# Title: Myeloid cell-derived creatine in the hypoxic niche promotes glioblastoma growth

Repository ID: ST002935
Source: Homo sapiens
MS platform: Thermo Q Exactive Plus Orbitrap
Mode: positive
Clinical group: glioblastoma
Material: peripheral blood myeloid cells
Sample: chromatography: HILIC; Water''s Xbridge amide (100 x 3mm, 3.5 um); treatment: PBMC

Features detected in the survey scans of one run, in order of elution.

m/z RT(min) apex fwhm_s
61.0399 5.79 1.0e5 16
200.0341 5.79 5.1e4 12
102.0662 5.79 4.3e4 17
184.0566 5.79 3.1e4 8
356.6842 5.79 1.7e4 29
179.0637 5.79 1.5e4 27
223.0529 5.79 1.3e4 41
296.9271 5.79 1.3e4 33
124.0869 5.82 2.4e5 100
166.0511 5.82 3.5e4 10
415.2184 5.82 2.8e4 35
230.2113 5.82 1.9e4 23
155.0815 5.82 1.7e4 53
141.1384 5.82 1.6e4 10
249.8461 5.82 1.5e4 31
362.7011 5.82 1.4e4 23
194.1288 5.82 1.2e4 16
81.9878 5.86 3.4e5 207
138.9382 5.86 2.3e5 214
84.0573 5.86 1.2e5 159
246.7840 5.86 6.2e4 77
337.1425 5.86 2.4e4 90
83.0690 5.86 2.2e4 47
265.8198 5.86 1.7e4 18
264.7555 5.86 1.7e4 72
468.5811 5.86 1.7e4 29
138.0661 5.86 1.4e4 31
96.0572 5.86 1.2e4 33
288.2169 5.89 1.2e5 17
228.1957 5.89 7.8e4 161
153.1385 5.89 3.5e4 12
254.9610 5.89 3.1e4 63
546.4007 5.89 2.7e4 8
181.0970 5.89 2.0e4 83
454.6049 5.89 1.8e4 31
180.1018 5.89 1.6e4 39
84.0664 5.89 1.6e4 26
338.6873 5.89 1.5e4 33
174.1601 5.89 1.3e4 12
296.2099 5.92 1.1e5 10
265.1791 5.92 4.3e4 10
188.8254 5.92 4.1e4 47
298.2068 5.92 3.4e4 10
320.7165 5.92 2.9e4 49
465.2608 5.92 2.2e4 45
258.2791 5.92 1.6e4 26
67.0292 5.95 3.4e4 183
148.9611 5.95 2.5e4 16
86.0712 5.95 2.1e4 69
186.1124 5.95 1.5e4 33
213.8470 5.95 1.4e4 28
392.6520 5.95 1.2e4 35
300.2776 5.99 3.8e5 16
599.5478 5.99 1.9e5 14
142.1591 5.99 3.8e4 8
190.1436 5.99 3.7e4 14
170.0923 5.99 2.7e4 22
183.1240 5.99 2.3e4 45
269.2224 5.99 2.1e4 12
83.0516 5.99 2.1e4 47
318.7191 5.99 2.1e4 134
126.0913 5.99 1.5e4 12
196.1178 5.99 1.4e4 18
638.3282 5.99 1.4e4 18
92.0368 5.99 1.3e4 16
98.9743 5.99 1.3e4 10
219.9467 6.02 1.8e4 38
452.6079 6.02 1.4e4 14
207.0813 6.02 1.3e4 20
207.0780 6.05 3.2e4 25
164.9351 6.05 2.7e4 14
167.1179 6.05 1.9e4 102
360.2012 6.05 1.5e4 18
82.0523 6.05 1.3e4 25
160.1331 6.08 1.0e5 10
79.9922 6.08 3.0e4 29
106.0523 6.08 2.2e4 14
488.3576 6.08 1.5e4 10
218.1750 6.12 3.3e5 10
178.1225 6.12 3.3e4 35
255.2068 6.12 2.6e4 8
98.0712 6.12 2.5e4 92
125.0903 6.12 2.5e4 98
153.0658 6.12 2.2e4 31
183.0244 6.12 2.0e4 20
380.6720 6.12 2.0e4 73
263.8226 6.12 1.9e4 33
165.1135 6.12 1.2e4 12
139.1229 6.15 1.7e5 8
184.1807 6.15 2.7e4 38
149.0709 6.15 1.5e4 64
89.1073 6.15 1.5e4 38
138.0549 6.15 1.4e4 49
156.1130 6.15 1.4e4 49
436.6335 6.15 1.2e4 10
286.2488 6.18 1.2e5 132
294.9292 6.18 8.9e4 49
213.9343 6.18 3.9e4 69
89.0708 6.18 3.1e4 76
376.9317 6.18 2.9e4 69
319.9817 6.18 2.8e4 49
124.0240 6.18 2.3e4 65
110.0600 6.18 2.0e4 55
83.0401 6.18 2.0e4 67
297.9910 6.18 2.0e4 47
323.0397 6.18 2.0e4 45
230.1862 6.18 1.9e4 71
80.9868 6.18 1.9e4 126
247.2095 6.18 1.7e4 14
83.0679 6.18 1.6e4 40
349.1830 6.18 1.6e4 14
520.3336 6.18 1.6e4 20
215.1576 6.18 1.4e4 26
272.8820 6.18 1.3e4 10
61.0480 6.18 1.2e4 14
104.9923 6.22 3.3e5 61
426.3210 6.22 6.4e4 14
77.0709 6.22 5.8e4 32
497.2355 6.22 4.6e4 38
541.2618 6.22 3.4e4 86
509.2872 6.22 3.3e4 37
238.9820 6.22 2.7e4 43
120.0808 6.22 1.9e4 14
106.0521 6.22 1.7e4 8
222.0003 6.22 1.4e4 10
232.1907 6.22 1.4e4 20
305.1970 6.25 3.3e5 10
188.0705 6.25 4.8e4 8
81.0474 6.25 3.6e4 35
530.4814 6.25 3.3e4 10
248.7814 6.25 3.1e4 69
529.9794 6.25 2.6e4 10
166.1073 6.25 2.3e4 110
144.9821 6.25 2.3e4 79
285.1000 6.25 2.2e4 8
436.3181 6.25 2.0e4 12
197.8732 6.25 2.0e4 43
204.9673 6.25 1.8e4 24
132.0848 6.25 1.6e4 22
117.1022 6.28 2.8e4 77
146.1714 6.28 2.8e4 34
270.8849 6.28 2.7e4 32
444.3314 6.28 2.1e4 36
254.1598 6.28 1.8e4 20
176.0917 6.28 1.7e4 26
223.0527 6.28 1.5e4 18
330.8401 6.28 1.0e4 22
188.1756 6.31 2.1e5 75
199.0389 6.31 1.2e5 75
178.1338 6.31 8.6e4 8
185.0212 6.31 4.6e4 84
137.1073 6.31 2.2e4 90
135.1015 6.31 2.0e4 40
208.1623 6.31 1.8e4 93
297.2017 6.31 1.6e4 38
265.8199 6.31 1.5e4 14
144.1382 6.31 1.0e4 12
223.0582 6.35 8.7e4 84
262.9778 6.35 4.2e4 57
139.0179 6.35 3.3e4 84
339.0172 6.35 2.9e4 49
215.2230 6.35 2.5e4 45
126.0662 6.35 2.5e4 89
304.0077 6.35 2.5e4 40
223.0085 6.35 2.2e4 53
128.0818 6.35 2.2e4 49
394.6489 6.35 2.2e4 65
98.0600 6.35 2.1e4 16
252.9188 6.35 2.0e4 24
137.0588 6.35 1.8e4 51
302.7452 6.35 1.7e4 37
98.9748 6.35 1.5e4 24
146.9255 6.35 1.2e4 12
133.0977 6.35 9.9e3 10
130.0862 6.38 1.5e5 185
260.1856 6.38 1.4e5 8
196.9523 6.38 7.2e4 65
148.0967 6.38 6.1e4 87
218.0335 6.38 3.4e4 34
224.0879 6.38 3.4e4 67
166.0545 6.38 2.5e4 57
246.2307 6.38 2.0e4 40
168.8621 6.38 1.9e4 43
338.9759 6.38 1.9e4 24
143.1179 6.38 1.4e4 22
176.8752 6.41 9.6e4 32
137.0458 6.41 6.4e4 10
122.9643 6.41 6.4e4 40
300.9461 6.41 3.9e4 88
258.2370 6.41 3.4e4 36
172.1331 6.41 2.4e4 55
159.0917 6.41 2.1e4 28
178.8734 6.41 2.1e4 28
256.9735 6.41 1.6e4 16
210.8468 6.41 1.5e4 10
106.0522 6.41 1.5e4 14
237.9788 6.45 2.7e5 71
74.0600 6.45 2.6e5 92
218.9432 6.45 2.5e5 150
202.9692 6.45 2.2e5 55
144.9274 6.45 1.2e5 28
94.9295 6.45 1.1e5 36
167.0484 6.45 7.9e4 75
242.0528 6.45 6.9e4 44
83.0582 6.45 6.5e4 32
263.0315 6.45 5.1e4 47
260.0441 6.45 4.3e4 28
206.0274 6.45 4.3e4 40
81.0424 6.45 3.8e4 28
189.1790 6.45 2.9e4 53
316.9200 6.45 2.6e4 152
89.0706 6.45 2.5e4 10
123.9408 6.45 2.5e4 79
125.1073 6.45 2.3e4 83
195.9683 6.45 2.2e4 24
196.9613 6.45 2.1e4 65
182.0924 6.45 2.1e4 26
257.1789 6.45 1.1e4 20
172.1192 6.48 4.1e5 8
158.1651 6.48 2.5e5 51
222.0051 6.48 2.5e5 49
206.0774 6.48 2.4e5 84
160.9013 6.48 1.9e5 22
151.0713 6.48 1.9e5 8
140.0015 6.48 1.5e5 84
197.1033 6.48 1.5e5 16
225.0719 6.48 1.4e5 43
209.1243 6.48 1.1e5 8
78.9556 6.48 1.1e5 30
278.9558 6.48 1.0e5 38
161.9927 6.48 9.7e4 152
139.0502 6.48 7.8e4 16
203.2229 6.48 7.7e4 32
152.0221 6.48 7.1e4 8
445.2327 6.48 6.0e4 12
220.9413 6.48 5.3e4 69
208.0749 6.48 4.0e4 47
128.9535 6.48 3.9e4 14
162.8994 6.48 3.7e4 12
228.8129 6.48 3.7e4 51
360.9577 6.48 3.3e4 40
180.9783 6.48 3.1e4 55
254.9110 6.48 3.0e4 20
226.0478 6.48 2.8e4 32
180.0443 6.48 2.5e4 71
178.9248 6.48 2.4e4 22
96.9277 6.48 2.3e4 28
194.8988 6.48 2.3e4 32
182.0254 6.48 2.2e4 71
227.0695 6.48 2.2e4 39
171.1128 6.48 2.2e4 45
186.1489 6.48 2.0e4 42
165.1022 6.48 2.0e4 119
247.0039 6.48 1.9e4 32
215.9317 6.48 1.9e4 26
134.1175 6.48 1.8e4 52
344.9824 6.48 1.6e4 30
75.0917 6.48 1.6e4 43
306.7396 6.48 1.5e4 30
62.9819 6.48 1.4e4 20
228.8181 6.48 1.3e4 14
264.9757 6.48 1.1e4 16
129.1386 6.51 3.8e5 36
200.0229 6.51 3.5e5 59
104.9923 6.51 3.0e5 12
257.2335 6.51 2.4e5 40
146.0188 6.51 2.2e5 71
183.0614 6.51 5.9e4 81
122.9454 6.51 5.6e4 26
112.1120 6.51 5.0e4 40
138.9194 6.51 4.1e4 36
262.9818 6.51 3.5e4 10
152.8881 6.51 3.3e4 30
239.9769 6.51 2.9e4 55
180.9873 6.51 2.9e4 47
127.1229 6.51 2.3e4 42
245.0424 6.51 2.3e4 57
166.0546 6.51 1.7e4 12
83.0336 6.51 1.4e4 40
90.0913 6.55 2.6e5 96
60.0446 6.55 2.6e5 142
200.1393 6.55 1.4e5 8
182.0316 6.55 1.4e5 81
142.0862 6.55 1.0e5 12
247.1665 6.55 9.0e4 79
170.1287 6.55 6.7e4 61
184.0453 6.55 6.0e4 34
240.0655 6.55 5.6e4 57
102.0913 6.55 3.9e4 106
154.8803 6.55 3.8e4 39
279.0933 6.55 2.9e4 55
89.0702 6.55 2.9e4 14
151.0865 6.55 2.5e4 85
83.0806 6.55 2.4e4 94
111.0916 6.55 2.3e4 91
322.7138 6.55 2.2e4 75
362.7010 6.55 2.0e4 22
195.1128 6.55 2.0e4 108
200.1645 6.55 1.9e4 52
142.1227 6.55 1.8e4 34
164.0819 6.55 1.7e4 32
160.1162 6.55 1.6e4 20
96.9218 6.58 3.5e5 39
194.1175 6.58 2.6e5 20
114.8926 6.58 1.5e5 148
116.1070 6.58 1.4e5 10
98.9187 6.58 1.0e5 53
170.8542 6.58 8.7e4 44
244.7868 6.58 7.2e4 34
172.8514 6.58 5.9e4 69
230.8101 6.58 5.6e4 49
121.9743 6.58 5.4e4 51
137.9483 6.58 4.1e4 18
304.7426 6.58 3.7e4 45
238.9872 6.58 3.0e4 44
212.8389 6.58 2.7e4 55
378.6749 6.58 2.7e4 71
123.9715 6.58 2.6e4 77
139.9454 6.58 2.5e4 16
197.9605 6.58 2.4e4 24
247.8485 6.58 2.3e4 38
154.0867 6.58 2.2e4 38
186.1125 6.58 1.7e4 18
351.1578 6.58 1.6e4 20
183.0244 6.58 1.6e4 20
230.9166 6.61 5.0e4 10
214.9427 6.61 4.9e4 8
232.9137 6.61 4.0e4 22
305.1571 6.61 4.0e4 14
162.1123 6.61 3.8e4 12
216.9398 6.61 2.3e4 16
349.1830 6.61 2.1e4 16
488.3579 6.61 1.9e4 12
520.3332 6.61 1.8e4 12
189.8899 6.61 1.6e4 12
143.1179 6.61 1.5e4 14
200.0425 6.61 1.3e4 16
756.9209 6.65 3.9e4 6
179.0637 6.65 2.1e4 30
164.0918 6.65 1.6e4 24
123.0552 6.68 3.9e5 28
198.0105 6.68 1.6e5 26
185.1283 6.68 1.6e4 10
140.0705 6.68 1.5e4 24
196.1179 6.68 1.3e4 18
85.1519 6.68 1.2e4 8
168.9606 6.71 3.9e4 46
158.9810 6.71 1.6e4 8
197.9729 6.71 1.5e4 16
198.0040 6.71 1.3e4 14
254.1598 6.74 2.2e4 26
131.0896 6.74 1.6e4 30
215.1576 6.78 1.2e4 14
122.0964 6.81 9.1e4 14
194.0097 6.81 5.1e4 42
128.1070 6.81 2.2e4 18
106.0525 6.81 1.7e4 8
731.9981 6.84 1.9e5 38
737.9895 6.84 1.3e5 38
246.1701 6.84 9.9e4 14
196.0069 6.84 4.4e4 26
741.9834 6.84 2.5e4 28
170.0811 6.84 2.3e4 70
289.0412 6.84 2.3e4 16
102.1277 6.84 2.1e4 22
733.9954 6.88 2.4e5 38
718.0210 6.88 1.1e5 38
716.0237 6.88 7.6e4 40
708.0723 6.88 5.4e4 18
420.5505 6.88 3.8e4 20
723.5303 6.88 2.9e4 10
885.5345 6.88 1.9e4 24
133.0761 6.88 1.9e4 18
283.0499 6.91 6.1e4 18
563.5230 6.91 3.8e4 26
89.0708 6.91 3.5e4 30
498.0575 6.91 2.9e4 20
562.5240 6.91 2.9e4 30
136.0584 6.91 2.1e4 18
561.5260 6.91 1.8e4 14
551.0619 6.94 2.4e5 20
444.0566 6.94 2.3e5 20
495.0631 6.94 7.3e4 22
418.5530 6.94 7.3e4 16
662.0599 6.94 7.0e4 22
339.0484 6.94 5.0e4 18
471.5565 6.94 4.7e4 20
365.5504 6.94 4.0e4 18
100.0869 6.94 3.9e4 34
505.0481 6.94 3.6e4 20
470.5590 6.94 3.4e4 14
344.0412 6.94 3.4e4 16
724.0115 6.94 3.2e4 30
711.5681 6.94 2.8e4 22
728.0033 6.94 2.4e4 38
726.5256 6.94 2.2e4 22
311.5485 6.94 2.0e4 22
79.5613 6.94 1.6e4 10
80.1157 6.94 1.6e4 16
338.0501 6.97 2.9e5 20
